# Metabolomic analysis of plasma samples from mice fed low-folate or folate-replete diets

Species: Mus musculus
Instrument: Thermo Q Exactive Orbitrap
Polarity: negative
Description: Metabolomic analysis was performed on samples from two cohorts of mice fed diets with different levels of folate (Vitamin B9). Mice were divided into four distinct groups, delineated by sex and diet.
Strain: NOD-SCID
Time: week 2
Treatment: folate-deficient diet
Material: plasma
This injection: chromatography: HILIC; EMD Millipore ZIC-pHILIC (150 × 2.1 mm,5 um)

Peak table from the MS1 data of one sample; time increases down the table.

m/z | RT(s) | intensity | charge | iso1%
91.022 | 19 | 3.7e5 | - | -
80.965 | 36 | 2.4e5 | - | -
91.022 | 39 | 3.6e5 | - | -
121.030 | 45 | 2.6e5 | - | -
114.936 | 47 | 2.5e5 | - | -
192.912 | 47 | 4.4e4 | - | -
124.052 | 51 | 4.4e4 | - | -
474.844 | 57 | 6.8e4 | - | -
212.835 | 57 | 6.7e4 | - | -
125.900 | 57 | 6.0e4 | - | -
133.052 | 60 | 4.0e4 | - | -
196.867 | 62 | 9.0e4 | - | -
76.970 | 65 | 3.6e5 | - | -
343.064 | 70 | 4.6e4 | - | -
125.900 | 71 | 6.6e4 | - | -
214.833 | 73 | 6.9e4 | - | -
194.869 | 83 | 9.5e4 | - | -
205.833 | 83 | 4.1e4 | - | -
167.837 | 88 | 5.2e4 | - | -
203.835 | 88 | 4.4e4 | - | -
615.164 | 89 | 1.7e5 | - | -
617.161 | 89 | 1.4e5 | - | -
169.834 | 89 | 4.7e4 | - | -
365.016 | 90 | 3.4e5 | 2 | 27
368.012 | 90 | 2.5e5 | 2 | 37
79.957 | 90 | 1.3e5 | - | -
290.077 | 90 | 1.2e5 | - | -
513.222 | 90 | 9.4e4 | - | -
369.010 | 90 | 8.5e4 | - | -
331.055 | 90 | 7.3e4 | - | -
304.092 | 90 | 7.0e4 | - | -
479.321 | 90 | 6.3e4 | - | -
515.220 | 90 | 6.1e4 | - | -
907.537 | 90 | 5.1e4 | - | -
299.100 | 90 | 4.1e4 | - | -
669.076 | 91 | 2.7e5 | 1 | 29
266.226 | 91 | 2.4e5 | 2 | 35
289.078 | 91 | 1.7e5 | - | -
462.258 | 91 | 1.3e5 | - | -
461.250 | 91 | 1.2e5 | - | -
